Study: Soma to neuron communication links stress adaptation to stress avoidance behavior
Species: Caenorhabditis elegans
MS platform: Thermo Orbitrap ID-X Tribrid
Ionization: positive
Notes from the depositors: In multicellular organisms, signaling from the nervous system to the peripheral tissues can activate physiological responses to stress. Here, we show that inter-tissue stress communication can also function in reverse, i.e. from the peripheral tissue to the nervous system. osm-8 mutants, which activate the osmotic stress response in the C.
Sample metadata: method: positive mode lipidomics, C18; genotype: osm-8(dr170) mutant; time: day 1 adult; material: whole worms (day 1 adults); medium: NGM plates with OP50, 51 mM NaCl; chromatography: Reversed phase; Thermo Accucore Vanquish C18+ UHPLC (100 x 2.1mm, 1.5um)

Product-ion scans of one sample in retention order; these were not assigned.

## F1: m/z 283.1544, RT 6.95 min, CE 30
    (283.1536) 100
    (104.9924) 98
    (123.0795) 67
    (234.2524) 56

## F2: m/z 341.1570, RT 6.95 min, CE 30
    (341.1544) 100
    (100.1121) 84
    (209.0778) 50
    (335.1938) 44
    (155.9288) 42
    (90.0786) 40

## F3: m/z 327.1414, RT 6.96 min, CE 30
    (123.0410) 100
    (68.1282) 82
    (68.4944) 77
    (99.0518) 77
    (228.7201) 73
    (59.8855) 72

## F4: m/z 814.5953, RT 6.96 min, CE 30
    (184.0732) 100

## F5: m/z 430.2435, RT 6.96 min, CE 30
    (88.1122) 100
    (102.1280) 43
    (56.9201) 31
    (246.8840) 27
    (59.8984) 26
    (222.8080) 26

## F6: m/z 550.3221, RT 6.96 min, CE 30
    (88.1123) 100
    (112.8548) 61
    (74.0961) 60
    (186.1400) 57
    (91.0166) 56

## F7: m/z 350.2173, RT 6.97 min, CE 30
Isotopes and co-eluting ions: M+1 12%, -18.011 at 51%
    (123.0806) 100
    (160.2492) 93
    (147.9433) 85

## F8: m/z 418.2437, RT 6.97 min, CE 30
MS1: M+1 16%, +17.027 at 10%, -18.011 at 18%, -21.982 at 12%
    (88.1120) 100
    (303.3788) 34
    (111.0806) 33
    (227.7790) 33
    (206.7979) 30

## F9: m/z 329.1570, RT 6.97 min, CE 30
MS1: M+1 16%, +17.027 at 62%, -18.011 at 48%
    (329.1568) 100
    (80.6197) 78
    (124.0566) 70
    (63.8617) 65
    (150.2251) 61
    (61.1992) 60
    (80.7028) 59

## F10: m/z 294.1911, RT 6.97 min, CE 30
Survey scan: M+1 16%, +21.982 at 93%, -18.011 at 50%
    (73.7732) 100
    (76.6273) 99

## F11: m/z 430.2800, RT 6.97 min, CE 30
    (88.1121) 100
    (278.9401) 38
    (235.7281) 37
    (142.1147) 37
    (299.6942) 36

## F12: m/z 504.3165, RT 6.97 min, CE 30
    (88.1119) 100
    (102.1277) 32
    (137.0976) 29
    (183.8624) 26

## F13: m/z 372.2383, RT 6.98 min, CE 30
    (88.1120) 100
    (115.0753) 24
    (86.0648) 23
    (74.0960) 23

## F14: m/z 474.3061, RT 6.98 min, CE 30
    (88.1120) 100
    (59.0604) 39
    (232.1931) 23
    (347.3750) 22

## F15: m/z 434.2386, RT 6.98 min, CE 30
    (88.1121) 100
    (74.0962) 40
    (97.0646) 36
    (113.0601) 32
    (182.9858) 31

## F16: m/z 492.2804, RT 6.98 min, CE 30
    (102.1279) 100
    (88.1122) 49
    (59.0603) 46
    (307.2523) 29
    (174.8052) 26

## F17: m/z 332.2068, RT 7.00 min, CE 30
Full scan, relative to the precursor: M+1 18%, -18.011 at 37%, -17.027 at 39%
    (88.1120) 100
    (84.1260) 55
    (56.8904) 46
    (69.5105) 42
    (86.5256) 41

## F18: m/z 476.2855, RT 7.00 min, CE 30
    (88.1120) 100
    (97.0649) 52
    (59.0602) 45
    (363.3672) 36
    (349.7515) 34

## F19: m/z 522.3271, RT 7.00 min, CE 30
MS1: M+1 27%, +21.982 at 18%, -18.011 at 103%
    (88.1114) 100
    (334.2324) 46
    (58.8957) 45
    (222.1259) 44
    (224.0185) 44

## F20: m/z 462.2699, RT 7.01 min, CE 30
    (88.1119) 100
    (59.0602) 82
    (157.0861) 66
    (69.8912) 56
    (413.1432) 53
    (91.8904) 52
    (141.1774) 48

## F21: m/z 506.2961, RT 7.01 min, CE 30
    (88.1118) 100
    (97.0644) 25
    (451.1393) 21
    (313.5464) 20
    (196.5725) 17

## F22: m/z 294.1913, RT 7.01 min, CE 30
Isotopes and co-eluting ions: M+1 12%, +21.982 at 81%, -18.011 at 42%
    (179.6529) 100
    (57.1462) 97
    (216.8070) 95
    (133.7717) 94
    (66.8479) 92
    (52.2365) 91
    (85.5143) 88
    (70.9691) 88

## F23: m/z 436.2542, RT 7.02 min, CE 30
    (149.0229) 100
    (167.0344) 18
    (338.2964) 13
    (220.6545) 11
    (56.1325) 11
    (93.3536) 10
    (265.4637) 10
    (339.4255) 10
    (58.7120) 10

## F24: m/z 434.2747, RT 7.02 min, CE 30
    (88.1121) 100
    (169.0862) 36
    (59.0605) 33
    (74.0966) 33
    (252.1419) 30
    (325.1833) 28
    (334.0539) 27

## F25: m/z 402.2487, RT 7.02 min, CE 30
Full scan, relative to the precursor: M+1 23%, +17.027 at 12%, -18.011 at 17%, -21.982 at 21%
    (88.1118) 100
    (102.1277) 25
    (97.0653) 22
    (349.3361) 19

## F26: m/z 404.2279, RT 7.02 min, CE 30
    (88.1120) 100
    (59.0602) 34
    (110.9363) 30
    (185.8627) 30
    (101.0581) 27

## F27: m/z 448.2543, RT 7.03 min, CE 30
    (88.1119) 100
    (99.0439) 24
    (113.0593) 21
    (415.0436) 20

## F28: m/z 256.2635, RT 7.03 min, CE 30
    (256.2629) 100
    (53.0423) 17
    (125.6004) 16
    (73.1688) 16
    (50.1481) 16
    (101.2411) 15
    (93.6905) 15

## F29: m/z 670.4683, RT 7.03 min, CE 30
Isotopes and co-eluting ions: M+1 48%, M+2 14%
    (119.0856) 100
    (239.2373) 28
    (538.3843) 22
    (385.2979) 20

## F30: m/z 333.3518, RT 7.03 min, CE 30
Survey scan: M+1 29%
    (97.0648) 100
    (95.0851) 75
    (101.0595) 69
    (96.0551) 66
    (187.1042) 64
    (131.0692) 63
    (115.0755) 62

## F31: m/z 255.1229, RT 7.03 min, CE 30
    (139.0761) 100
    (95.0854) 76
    (113.0607) 75
    (118.0979) 70

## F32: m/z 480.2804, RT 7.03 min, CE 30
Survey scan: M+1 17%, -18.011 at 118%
    (88.1118) 100
    (70.9121) 42
    (189.0551) 39
    (97.0647) 39

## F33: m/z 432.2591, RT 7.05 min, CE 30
    (88.1120) 100
    (59.0604) 32
    (113.0600) 23
    (322.3648) 22

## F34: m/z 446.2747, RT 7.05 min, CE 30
    (88.1122) 100
    (102.1280) 41
    (136.7373) 35
    (71.8035) 28
    (134.9387) 28

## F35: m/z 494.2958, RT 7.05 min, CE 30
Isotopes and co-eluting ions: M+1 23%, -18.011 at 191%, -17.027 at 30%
    (123.0809) 100
    (117.1377) 96
    (120.4650) 88
    (203.5446) 85
    (65.1699) 77
    (180.6347) 77
    (71.2131) 77
    (88.0150) 75

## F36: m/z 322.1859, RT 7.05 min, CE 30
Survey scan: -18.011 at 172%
    (130.0461) 100
    (88.9709) 93
    (162.0515) 93
    (65.8918) 89
    (297.0281) 84

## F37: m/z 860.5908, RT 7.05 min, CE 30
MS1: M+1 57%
    (184.0732) 100
    (802.5369) 6
    (345.0644) 4

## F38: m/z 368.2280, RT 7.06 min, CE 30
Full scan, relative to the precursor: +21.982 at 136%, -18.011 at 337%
    (159.8928) 100
    (91.0039) 94
    (250.8616) 86

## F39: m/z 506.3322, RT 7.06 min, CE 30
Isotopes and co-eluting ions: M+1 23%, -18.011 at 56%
    (88.1120) 100
    (97.0644) 49
    (330.2235) 42
    (296.8691) 38
    (113.0960) 38
    (99.0446) 35

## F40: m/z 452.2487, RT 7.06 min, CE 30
    (303.9293) 100
    (55.0273) 93
    (55.9196) 89
    (329.7380) 86

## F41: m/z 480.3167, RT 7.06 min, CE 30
    (400.5042) 100
    (199.7178) 93
    (59.0604) 93
    (109.2693) 85

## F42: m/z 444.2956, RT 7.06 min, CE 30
    (88.1121) 100
    (118.0182) 40
    (67.9218) 35
    (342.3263) 34
    (264.0765) 34
    (147.8683) 33

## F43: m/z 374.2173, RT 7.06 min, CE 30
    (88.1124) 100
    (74.0968) 51
    (57.3054) 44
    (239.2464) 41
    (101.5556) 41
    (96.6241) 40
    (59.4282) 36
    (52.1704) 35

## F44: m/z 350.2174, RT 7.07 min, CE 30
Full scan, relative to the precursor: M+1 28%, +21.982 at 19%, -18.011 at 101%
    (97.0652) 100
    (256.2260) 95
    (222.1609) 85
    (160.9285) 81

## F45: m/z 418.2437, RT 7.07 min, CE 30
    (88.1120) 100
    (216.1897) 49
    (298.2425) 36
    (159.9911) 36
    (74.9143) 35
    (50.0655) 33

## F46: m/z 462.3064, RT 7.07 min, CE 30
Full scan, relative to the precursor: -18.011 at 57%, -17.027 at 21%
    (88.1124) 100
    (102.1278) 57
    (344.9998) 43
    (220.8764) 39
    (332.8648) 37
    (206.2215) 37
    (140.9069) 37
    (59.0603) 37
    (309.2634) 37
    (261.7345) 35
    (348.8742) 34
    (271.1387) 34
    (306.7360) 33

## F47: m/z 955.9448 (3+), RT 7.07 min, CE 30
    (955.9485) 100
    (216.1225) 36
    (202.1082) 19
    (485.2859) 12
    (768.4664) 11
    (884.9045) 10
    (568.3646) 9
    (817.0134) 8
    (1284.7964) 7
    (817.8737) 7
    (617.9036) 7
    (284.1867) 7
    (817.1960) 7
    (1151.7321) 6
    (367.2588) 6
    (790.1819) 6
    (828.1856) 6
    (285.1828) 6

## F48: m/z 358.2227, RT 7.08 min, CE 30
    (88.1121) 100
    (146.3990) 43
    (109.5500) 39
    (61.5401) 34
    (52.4428) 33

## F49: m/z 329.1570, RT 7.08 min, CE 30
    (309.2648) 100
    (127.2473) 100
    (294.6685) 93
    (223.2478) 88

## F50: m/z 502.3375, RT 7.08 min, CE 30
    (88.1121) 100
    (59.0603) 40
    (165.9894) 38
    (149.8260) 36

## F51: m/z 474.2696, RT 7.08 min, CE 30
    (88.1121) 100
    (57.5804) 30
    (102.1281) 29
    (61.5790) 26
    (241.3880) 24
    (446.1911) 24

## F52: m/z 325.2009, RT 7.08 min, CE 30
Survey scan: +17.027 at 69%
    (96.2726) 100
    (92.5483) 99

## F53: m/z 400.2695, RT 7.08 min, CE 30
    (88.1120) 100
    (76.9981) 35
    (102.1277) 33
    (246.2329) 30

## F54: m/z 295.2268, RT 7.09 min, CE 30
    (60.8321) 100
    (72.1784) 89
    (52.6704) 85
    (141.1686) 85
    (104.3150) 83
    (55.4855) 75
    (80.7455) 73

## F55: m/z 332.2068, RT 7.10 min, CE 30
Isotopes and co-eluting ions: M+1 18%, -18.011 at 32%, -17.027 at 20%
    (88.1116) 100
    (169.0862) 88
    (101.0596) 74
    (85.7615) 57

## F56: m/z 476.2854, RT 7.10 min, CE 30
    (88.1122) 100
    (59.0603) 58
    (106.3735) 58
    (51.1552) 57

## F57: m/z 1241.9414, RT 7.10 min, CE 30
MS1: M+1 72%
    (184.0730) 100
    (800.1886) 53
    (970.6400) 53
    (234.3430) 46

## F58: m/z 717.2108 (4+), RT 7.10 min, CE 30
    (717.2142) 100
    (216.1237) 30
    (202.1078) 25
    (485.2849) 17
    (663.6816) 17
    (325.7219) 16
    (285.1830) 13
    (868.5653) 12
    (473.2997) 10
    (426.2736) 10
    (476.3165) 10
    (568.3624) 10
    (432.7868) 10
    (476.8175) 9
    (856.5490) 9
    (582.5316) 9
    (639.0728) 8
    (768.4714) 8

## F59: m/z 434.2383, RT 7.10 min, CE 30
    (88.1120) 100
    (74.0963) 49
    (59.0604) 49
    (297.4391) 38
    (110.5261) 38
    (405.6084) 35
    (64.8527) 33

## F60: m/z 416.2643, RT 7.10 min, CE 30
    (88.1121) 100
    (170.5305) 32
    (74.0964) 28
    (414.5834) 27
    (326.6309) 26
    (182.5262) 26

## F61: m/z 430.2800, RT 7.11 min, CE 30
    (88.1120) 100
    (102.1273) 27
    (107.9049) 25
    (92.1081) 25

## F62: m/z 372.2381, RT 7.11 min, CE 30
    (88.1121) 100
    (74.0966) 32
    (317.1101) 28
    (367.6888) 25

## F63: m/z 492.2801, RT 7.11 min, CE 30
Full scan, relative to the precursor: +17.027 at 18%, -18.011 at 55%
    (102.1280) 100
    (59.0603) 62
    (74.0962) 53
    (384.0997) 49
    (294.2924) 47
    (97.0647) 46
    (88.1119) 46

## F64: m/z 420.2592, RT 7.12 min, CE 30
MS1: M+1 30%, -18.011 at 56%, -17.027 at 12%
    (59.0603) 100
    (66.9595) 88
    (88.1124) 71
    (214.7782) 68

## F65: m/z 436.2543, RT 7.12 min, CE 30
    (149.0233) 100
    (167.0337) 16
    (97.0653) 12
    (57.0700) 8

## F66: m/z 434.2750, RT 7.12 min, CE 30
    (88.1122) 100
    (74.0642) 44
    (153.0529) 44
    (293.6944) 42
    (65.9496) 41
    (308.0788) 41
    (111.9229) 40
    (301.7546) 39

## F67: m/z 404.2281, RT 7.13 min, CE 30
    (88.1120) 100
    (97.0641) 24
    (113.0602) 22
    (68.4978) 20
    (93.3398) 19
    (66.8152) 18

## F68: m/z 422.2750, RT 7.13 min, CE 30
    (366.3366) 100
    (128.1072) 25
    (283.2645) 18
    (340.8140) 10
    (165.1839) 8

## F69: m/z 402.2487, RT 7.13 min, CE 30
    (88.1121) 100
    (102.1275) 58
    (67.8395) 27
    (172.4763) 27
    (79.0464) 26

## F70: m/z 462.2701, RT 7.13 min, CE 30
    (88.1121) 100
    (102.1275) 78
    (59.0605) 58
    (58.8920) 46
    (115.0758) 41
    (97.0643) 38
    (100.1126) 35
    (143.1263) 33
    (101.0581) 32

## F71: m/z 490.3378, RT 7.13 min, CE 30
    (88.1121) 100
    (305.5308) 30
    (59.0603) 30
    (142.6871) 28
    (54.0069) 26
    (57.5465) 26

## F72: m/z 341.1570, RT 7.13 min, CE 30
    (341.1555) 100
    (128.3605) 84
    (85.6274) 70
    (165.8560) 63

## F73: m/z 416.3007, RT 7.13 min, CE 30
    (88.1120) 100
    (59.0605) 31
    (130.1511) 28
    (314.7696) 24

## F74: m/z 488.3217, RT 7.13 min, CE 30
    (88.1120) 100
    (102.1268) 50
    (187.1781) 37
